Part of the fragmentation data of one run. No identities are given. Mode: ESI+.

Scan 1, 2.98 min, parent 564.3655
m/z, intensité
121.0437, 3
131.0688, 3
133.0826, 10
167.0676, 4
177.1091, 9
178.1121, 5
197.0793, 3
221.1428, 3
223.0908, 4
239.0903, 4
239.1461, 3
280.1198, 3
291.1874, 3
293.1408, 3
297.0954, 4
313.0017, 2
327.2045, 5
381.0344, 3
415.1347, 4
449.1384, 3
487.2968, 3
503.8603, 3
544.2991, 6
547.3282, 33
548.3311, 14
549.3315, 4
561.3198, 5
564.3575, 100

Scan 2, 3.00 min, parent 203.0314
m/z, intensité
167.1081, 9
203.0318, 100

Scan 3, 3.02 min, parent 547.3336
m/z, intensité
89.0603, 14
133.0853, 49
134.0878, 5
135.0966, 4
175.0938, 8
177.1093, 23
201.1113, 5
221.1344, 8
239.1436, 3
265.1650, 9
268.8076, 3
283.1030, 4
283.1654, 9
293.1797, 5
297.0297, 6
309.1944, 3
320.0577, 3
327.2056, 3
353.2091, 8
384.0643, 4
387.1750, 3
397.2552, 4
415.2641, 5
441.2634, 5
443.1646, 3
446.1422, 3
529.3154, 3
547.3276, 100

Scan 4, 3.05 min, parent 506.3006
m/z, intensité
103.0201, 8
145.0637, 10
147.0533, 26
148.0499, 21
163.0344, 14
165.0627, 16
187.0800, 11
189.0932, 8
191.0716, 20
209.1453, 10
210.1686, 8
213.1844, 7
220.0306, 9
233.1141, 23
234.1250, 8
290.2833, 8
291.0978, 9
323.0753, 9
323.1556, 14
381.1416, 16
409.2184, 7
411.2118, 9
453.2494, 100
454.2467, 9
455.2404, 17
466.2546, 13
471.2614, 8
506.3023, 76

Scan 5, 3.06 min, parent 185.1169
m/z, intensité
125.9874, 6
134.0151, 15
163.1133, 78
169.2198, 5
181.1239, 32
185.1140, 100

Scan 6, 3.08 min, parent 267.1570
m/z, intensité
123.0426, 3
145.0977, 2
159.0751, 2
173.0600, 1
191.1114, 2
193.1916, 3
211.0195, 1
223.0663, 3
231.1017, 3
249.1114, 13
249.1493, 4
250.1168, 1
250.1468, 1
265.1436, 2
267.1567, 100

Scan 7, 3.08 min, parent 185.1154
m/z, intensité
111.1175, 6
121.0983, 8
125.0375, 10
139.9871, 8
153.0124, 8
163.1153, 22
167.1078, 4
185.1168, 100

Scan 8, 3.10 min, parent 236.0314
m/z, intensité
86.1013, 100
121.0346, 12
139.0394, 29
194.0106, 15
213.0192, 24
231.0202, 51

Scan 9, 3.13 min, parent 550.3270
m/z, intensité
145.0750, 15
146.0696, 11
147.0452, 81
149.0440, 14
191.0756, 53
193.0835, 11
233.1284, 17
241.1113, 11
244.9225, 9
247.9450, 16
277.1517, 12
307.0695, 10
330.9658, 11
356.9712, 11
367.1713, 13
404.9682, 9
405.0392, 13
411.2084, 9
429.2124, 12
455.2327, 15
497.2766, 87
498.2824, 22
499.2909, 19
516.2958, 11
536.0456, 11
547.2130, 36
548.2184, 46
550.3271, 100

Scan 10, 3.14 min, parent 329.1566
m/z, intensité
102.0582, 8
137.0549, 7
177.1154, 6
181.9169, 9
189.0944, 6
197.1113, 3
207.0982, 5
207.1284, 8
211.7786, 2
215.0695, 4
219.0804, 5
221.0652, 5
229.0690, 1
253.1361, 4
264.2407, 4
266.9700, 5
295.1302, 5
301.1359, 17
304.0090, 4
306.9702, 1
309.1956, 6
310.9893, 5
327.1682, 4
329.1561, 100

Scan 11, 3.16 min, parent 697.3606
m/z, intensité
125.0649, 7
175.0323, 4
227.0388, 6
269.9391, 4
331.0845, 4
341.0146, 6
345.1542, 3
359.1305, 40
359.4084, 2
360.1337, 10
361.1314, 4
364.9348, 3
375.1063, 2
382.1100, 3
397.0195, 4
399.0323, 4
407.0047, 3
409.1869, 5
416.1886, 5
428.0256, 3
439.0742, 5
491.9570, 6
503.3039, 3
622.0279, 7
679.4031, 8
693.4229, 3
694.4117, 2
697.3635, 100

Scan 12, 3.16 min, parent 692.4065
m/z, intensité
109.0630, 18
133.0867, 19
177.1176, 15
183.0225, 23
243.1220, 14
261.1373, 19
269.1021, 19
309.1971, 17
324.9750, 20
331.2202, 14
349.1884, 14
354.1802, 27
355.0795, 17
359.1417, 100
360.1307, 16
368.2003, 16
371.1748, 15
378.2121, 17
438.2288, 15
466.0869, 15
509.5125, 14
570.9883, 14
605.1746, 17
609.0254, 13
622.0547, 15
675.3840, 26
676.3804, 26
678.3833, 13

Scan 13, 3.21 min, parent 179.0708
m/z, intensité
119.0478, 15
143.0499, 30
161.0575, 27
179.0728, 100

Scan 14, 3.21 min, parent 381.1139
m/z, intensité
133.0914, 16
134.0878, 10
151.0718, 18
158.9695, 12
175.1001, 11
179.0641, 53
199.0956, 11
205.0052, 34
229.0727, 14
233.0691, 15
235.0276, 9
243.1302, 12
247.0175, 10
248.1408, 100
249.1397, 13
287.1454, 12
291.1454, 17
305.1702, 12
316.1118, 20
319.0990, 32
323.1834, 9
331.1731, 15
361.0970, 9
361.1280, 8
362.1017, 10
375.2032, 17
379.1752, 11
381.1110, 80

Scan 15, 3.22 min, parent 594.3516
m/z, intensité
145.0694, 5
147.0490, 35
189.0921, 8
191.0769, 10
193.0773, 5
204.1065, 12
235.1002, 11
237.0692, 8
246.1266, 7
255.0964, 8
269.1801, 5
275.0784, 4
323.1539, 8
341.1541, 6
370.1525, 7
385.0549, 4
413.0233, 8
431.1523, 8
498.2839, 6
512.2046, 5
541.3083, 37
542.3161, 12
543.3015, 7
559.3074, 8
579.2090, 5
592.2065, 9
592.3505, 10
594.3538, 100

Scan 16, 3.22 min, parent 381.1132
m/z, intensité
120.0835, 39
133.0874, 48
134.0914, 30
175.0331, 48
179.0655, 53
191.1114, 32
205.0113, 37
217.1133, 39
219.0870, 56
229.0078, 40
233.0635, 33
248.1391, 100
261.0854, 37
262.1016, 36
263.1405, 43
276.1240, 44
279.0138, 44
284.1888, 39
288.0762, 35
289.1219, 39
333.0967, 58
333.1235, 47
333.9746, 33
334.1151, 42
361.1103, 58
371.2092, 49
375.2047, 41
379.1853, 64

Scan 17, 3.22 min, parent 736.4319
m/z, intensité
111.0432, 14
120.0874, 15
125.0614, 14
133.0890, 13
153.1002, 11
178.1196, 16
179.0689, 13
199.0895, 12
261.1312, 14
264.9858, 14
287.0677, 19
355.0586, 16
371.0062, 15
375.1931, 11
381.1181, 16
383.1248, 12
397.0892, 12
442.4744, 11
446.9990, 15
453.3100, 13
463.2224, 11
526.2791, 18
548.0744, 14
703.1063, 13
719.4042, 32
720.3870, 11
721.4296, 11
736.4265, 100

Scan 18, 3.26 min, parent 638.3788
m/z, intensité
103.0186, 11
145.0676, 16
147.0510, 49
148.0429, 10
181.0506, 9
189.0933, 15
191.0726, 51
205.0413, 10
233.1135, 5
245.9807, 13
279.1231, 10
293.0856, 10
297.1359, 15
307.1579, 3
381.1194, 15
410.0400, 9
499.2585, 6
544.2831, 16
560.3231, 13
585.3389, 24
586.3213, 12
603.1828, 10
603.3475, 29
620.3536, 13
635.2675, 10
636.3707, 7
638.3760, 100

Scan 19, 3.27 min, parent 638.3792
m/z, intensité
76.9939, 8
89.0596, 9
103.0217, 8
121.0323, 10
147.0461, 41
189.0895, 12
191.0746, 14
192.0726, 9
233.1295, 8
245.0668, 9
247.0962, 7
248.9877, 9
279.1303, 13
353.1519, 10
355.2257, 7
367.1739, 8
382.1912, 7
385.2037, 7
467.9879, 8
543.2712, 10
554.9641, 7
557.1597, 9
585.3326, 28
585.4330, 10
586.3273, 11
603.3602, 8
635.2172, 9
638.3790, 100

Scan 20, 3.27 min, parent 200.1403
m/z, intensité
139.1110, 13
157.9997, 19
200.1420, 100

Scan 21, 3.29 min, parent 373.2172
m/z, intensité
89.0591, 100
109.1039, 35
179.0700, 11
193.0645, 14
193.1634, 34
211.1685, 32
212.1733, 31
221.1358, 19
223.0284, 22
231.1332, 20
254.0963, 13
313.9430, 16
331.0917, 16

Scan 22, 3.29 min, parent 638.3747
m/z, intensité
99.0308, 6
145.0667, 16
147.0471, 55
189.0941, 21
191.0719, 40
192.0754, 20
193.0739, 16
235.0948, 11
313.2089, 13
347.0003, 18
367.1776, 21
377.1633, 11
405.3093, 4
463.0378, 8
483.0281, 13
517.2108, 13
519.2973, 14
585.3423, 43
586.3354, 10
587.3329, 10
595.2726, 11
622.0497, 19
631.9584, 11
634.1650, 5
635.4091, 19
638.3787, 100

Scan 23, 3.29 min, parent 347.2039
m/z, intensité
163.0821, 10
165.0900, 4
277.1015, 3
295.0787, 5
311.1739, 4
339.8823, 4
343.0656, 5
347.2051, 100

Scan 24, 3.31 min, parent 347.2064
m/z, intensité
169.0838, 12
177.0993, 15
184.1755, 12
193.0786, 9
225.0638, 15
249.0582, 5
283.0922, 12
297.0763, 12
302.0730, 10
309.0675, 11
309.2043, 8
311.1590, 12
321.0168, 3
345.1911, 10
347.2013, 100

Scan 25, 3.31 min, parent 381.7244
m/z, intensité
89.0608, 100
133.0903, 53
151.0462, 32
155.0947, 20
177.1158, 61
190.1149, 26
219.1235, 15
233.0616, 15
240.1109, 23
251.0795, 12
265.1142, 21
267.1172, 16
271.1324, 16
277.0958, 10
295.1937, 15
302.0266, 19
303.1524, 20
321.1093, 16
345.0878, 16
354.2114, 22
362.2353, 11
380.2110, 19

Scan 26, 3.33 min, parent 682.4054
m/z, intensité
133.0831, 10
147.0482, 52
148.0566, 14
149.0398, 9
189.0943, 10
191.0766, 32
191.1080, 7
235.0985, 8
255.0619, 8
260.0608, 10
279.1284, 16
285.0648, 10
297.1304, 6
327.1988, 7
351.9645, 7
368.2031, 10
424.9680, 10
463.0961, 8
492.3451, 6
505.1678, 10
589.2993, 13
622.0446, 7
629.3539, 35
630.3887, 6
649.1999, 4
665.2029, 6
680.3680, 6
682.4098, 100

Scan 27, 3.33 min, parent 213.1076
m/z, intensité
122.0329, 20
195.1302, 16
213.1084, 100

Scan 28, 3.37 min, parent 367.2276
m/z, intensité
99.9872, 6
181.0362, 6
184.1687, 45
186.1770, 5
203.1069, 5
211.0989, 3
221.0333, 5
243.9244, 5
285.0549, 8
308.0708, 6
317.2104, 3
331.2041, 2
349.0613, 5
349.1901, 3
349.3234, 4
360.2437, 2
361.0579, 5
365.1937, 11
367.2286, 100

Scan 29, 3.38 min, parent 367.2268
m/z, intensité
128.1173, 7
175.1325, 12
184.1704, 89
185.1727, 12
195.1232, 6
221.1322, 7
240.1011, 11
250.0689, 8
261.0616, 4
268.0705, 4
319.1898, 6
349.1933, 9
351.1077, 8
351.1970, 6
365.2011, 5
365.2280, 6
367.2249, 100

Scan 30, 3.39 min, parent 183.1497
m/z, intensité
97.9684, 6
113.9651, 8
140.0429, 10
141.9550, 5
156.1381, 46
157.1404, 6
160.9692, 6
166.9601, 6
167.0882, 7
179.0746, 2
183.1512, 100

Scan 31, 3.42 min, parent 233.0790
m/z, intensité
84.9959, 1
86.0976, 1
169.0272, 2
173.0167, 1
179.1188, 2
215.1070, 1
217.1074, 1
233.0784, 100

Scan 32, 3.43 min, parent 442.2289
m/z, intensité
117.0874, 27
118.0932, 10
135.1027, 60
163.0750, 10
173.0458, 12
177.1085, 9
205.1219, 10
222.1384, 8
233.0787, 100
234.0827, 22
245.1016, 48
246.1075, 11
263.1095, 20
264.1235, 9
273.1315, 11
280.1118, 8
282.1234, 7
291.1076, 69
299.0956, 11
310.1777, 10
317.1377, 9
336.1616, 9
345.0831, 11
379.1904, 23
380.2238, 7
409.0620, 7
425.1982, 66
426.2169, 7

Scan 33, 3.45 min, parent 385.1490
m/z, intensité
207.1333, 13
216.1472, 16
299.0909, 11
317.0989, 10
340.8645, 13
346.0562, 10
347.1586, 11
385.1481, 100

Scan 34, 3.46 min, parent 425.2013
m/z, intensité
89.0579, 8
117.0899, 12
133.0855, 11
135.1013, 100
177.1139, 11
183.0262, 27
200.0715, 9
203.1251, 9
220.9298, 10
221.1401, 11
245.0998, 72
263.1140, 78
264.1218, 10
291.1035, 24
292.1151, 12
297.3177, 9
304.9408, 10
307.1366, 8
313.1934, 6
315.1866, 6
324.2086, 6
356.0203, 6
379.1895, 10
389.0670, 7
391.2108, 5
407.2185, 10
407.2463, 9
416.0237, 5

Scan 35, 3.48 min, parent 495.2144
m/z, intensité
137.0592, 38
139.0501, 12
140.0763, 7
151.0398, 5
164.0756, 4
165.0658, 7
169.0521, 5
180.0766, 5
185.0844, 6
189.0928, 9
190.0506, 4
191.1449, 4
195.0802, 6
198.0021, 6
225.0947, 8
237.0911, 7
253.0717, 6
272.1644, 9
279.1389, 11
295.0132, 4
297.1453, 19
313.0922, 12
316.1615, 4
321.1221, 5
330.9755, 6
342.0908, 4
474.7960, 4
495.2137, 100

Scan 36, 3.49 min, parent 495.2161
m/z, intensité
89.0573, 32
132.0542, 39
137.0617, 100
139.0474, 90
140.0448, 24
140.0713, 38
151.0317, 35
185.0782, 42
193.0687, 33
224.0784, 16
251.1007, 33
261.1229, 41
293.0123, 22
298.1427, 16
298.1650, 29
303.1033, 35
322.1200, 41
324.9695, 20
328.1379, 34
331.0715, 22
374.0125, 20
375.0781, 22
451.2218, 16

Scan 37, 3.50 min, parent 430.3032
m/z, intensité
99.0822, 15
101.0461, 11
103.0660, 4
133.0831, 14
134.0880, 6
163.1072, 10
175.1321, 15
177.1080, 25
203.0259, 10
221.1374, 11
222.1198, 12
225.9976, 9
229.0640, 13
251.0442, 11
268.0421, 4
280.9633, 10
285.1904, 11
309.1823, 6
313.0904, 10
327.1464, 9
345.2007, 12
353.2036, 5
373.1979, 9
387.0892, 7
413.2729, 100
414.2801, 29
425.2118, 4
430.2993, 97

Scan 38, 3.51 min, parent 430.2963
m/z, intensité
115.0724, 16
133.0876, 26
145.0657, 16
154.9133, 13
175.1313, 10
177.1096, 17
207.1326, 8
221.1375, 19
244.9602, 11
245.1202, 9
260.0879, 9
308.1436, 7
331.9505, 15
387.0404, 11
389.1443, 10
401.1885, 15
413.2744, 100
414.2748, 22
415.1668, 8
415.2685, 17
430.2937, 43

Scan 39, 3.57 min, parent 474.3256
m/z, intensité
91.0738, 14
131.0693, 9
131.1064, 10
133.0851, 66
134.9950, 15
175.1298, 14
206.9628, 11
225.0517, 4
236.9344, 17
247.0888, 8
262.1351, 15
265.1050, 8
278.9816, 5
301.9693, 9
344.0954, 11
351.1960, 7
393.2121, 7
415.2443, 9
420.0648, 11
421.2634, 9
430.9058, 5
433.9687, 12
434.2263, 5
440.2901, 7
457.2977, 60
458.2965, 7
474.3235, 100

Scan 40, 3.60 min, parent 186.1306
m/z, intensité
75.0262, 6
93.0357, 10
115.0599, 8
138.0587, 7
145.1050, 20
152.1096, 6
163.1154, 100
164.1172, 8
181.1291, 8
186.1317, 20

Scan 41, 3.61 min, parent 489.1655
m/z, intensité
146.0240, 16
162.0696, 12
182.0387, 15
229.0410, 17
237.0919, 23
249.0881, 13
251.0800, 34
255.0527, 16
272.9147, 16
273.0695, 18
282.1806, 11
291.0744, 23
294.1650, 9
316.1121, 8
317.0899, 10
359.2431, 9
361.1091, 19
362.1256, 15
393.1970, 4
399.2403, 8
403.2365, 6
421.2502, 11
445.2162, 13
467.0870, 19
486.3106, 12
489.1680, 100

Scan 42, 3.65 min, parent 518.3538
m/z, intensité
87.0415, 5
89.0628, 15
130.0862, 7
133.0870, 20
146.0520, 5
147.0509, 8
177.0360, 5
177.1140, 13
201.0569, 5
219.1587, 12
237.0798, 8
243.1527, 7
265.1365, 5
281.1903, 6
284.1849, 4
309.1743, 4
366.8593, 4
385.0268, 8
419.2249, 5
429.1943, 5
437.2554, 5
459.2103, 6
463.0298, 4
481.2680, 6
501.1747, 5
501.3315, 38
502.0025, 5
518.3552, 100

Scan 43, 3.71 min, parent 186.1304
m/z, intensité
93.0701, 11
99.0646, 14
107.0574, 11
127.0937, 19
163.1135, 100
163.9412, 11
164.1204, 11
165.1160, 11
181.1219, 48
182.0659, 5
186.1304, 82

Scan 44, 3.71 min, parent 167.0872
m/z, intensité
144.0002, 5
150.0432, 4
152.0688, 6
167.0850, 100

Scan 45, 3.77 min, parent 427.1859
m/z, intensité
113.0710, 13
125.0668, 21
137.0597, 100
138.0661, 19
159.0132, 6
181.0475, 14
191.0742, 20
204.1001, 16
222.9882, 18
241.0266, 7
249.1258, 86
250.1300, 16
251.7784, 8
261.0576, 12
291.1353, 58
292.1448, 7
292.1743, 3
301.0523, 13
346.1917, 11
425.1493, 7
425.2180, 10
427.1831, 57

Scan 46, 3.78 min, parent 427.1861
m/z, intensité
113.0720, 20
127.1123, 14
133.0856, 13
137.0606, 100
163.0765, 10
179.0754, 11
189.1013, 17
213.1003, 8
228.9496, 8
230.1179, 10
249.1243, 54
250.1356, 13
263.1043, 5
271.1308, 7
275.1176, 6
276.1341, 10
281.0444, 6
291.1330, 69
292.1431, 30
301.0043, 9
325.0390, 7
328.1976, 17
351.1265, 14
354.0266, 8
373.2125, 9
397.2538, 9
405.0731, 8
427.1875, 94

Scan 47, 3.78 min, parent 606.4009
m/z, intensité
88.9921, 9
89.0465, 8
133.0875, 15
175.1389, 14
176.1347, 6
177.1179, 27
221.0471, 9
278.0344, 16
279.0126, 15
283.1758, 14
307.1154, 11
331.0499, 11
359.0229, 11
368.0570, 8
370.1714, 11
435.0258, 13
441.1683, 8
443.1692, 4
453.0281, 9
459.2787, 10
471.0306, 5
544.2783, 9
589.3818, 38
590.3914, 14
604.3446, 4
606.4073, 100

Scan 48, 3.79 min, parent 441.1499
m/z, intensité
133.0830, 11
157.1176, 21
209.0529, 15
249.1527, 14
264.1189, 14
307.1810, 15
316.1022, 12
318.0765, 18
367.1165, 13
389.0945, 17
395.0083, 12
414.2187, 9
439.2333, 10
441.1440, 100

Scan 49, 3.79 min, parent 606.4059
m/z, intensité
89.0594, 30
133.0837, 50
176.0350, 26
221.1418, 27
225.0428, 14
239.1461, 26
309.1970, 13
310.1115, 8
314.0250, 13
353.2161, 10
414.9474, 30
415.2442, 21
441.1381, 18
442.1598, 16
444.8693, 5
455.1766, 15
461.8690, 14
467.0487, 10
482.2607, 11
484.1357, 15
503.0872, 30
523.9696, 20
525.2752, 12
550.3934, 14
577.9493, 10
589.3741, 24
590.3738, 22
606.4058, 100

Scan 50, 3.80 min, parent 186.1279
m/z, intensité
97.0182, 8
99.0573, 6
115.9997, 5
120.0434, 6
127.0867, 7
145.1059, 15
163.1102, 100
163.9485, 7
164.1142, 12
169.0856, 6
181.1210, 28
186.1274, 56

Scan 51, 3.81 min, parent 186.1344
m/z, intensité
121.0981, 6
127.0944, 14
145.1021, 8
162.0139, 10
163.1151, 100
164.1188, 4
166.9355, 3
180.1137, 11
181.1270, 38
182.1322, 12

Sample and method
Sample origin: Homo sapiens
Acquired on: maXis
Preparation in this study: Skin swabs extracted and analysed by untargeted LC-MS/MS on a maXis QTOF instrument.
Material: skin swab
Clinical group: psoriasis
Dataset: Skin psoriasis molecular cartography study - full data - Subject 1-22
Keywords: Skin, Psoriasis
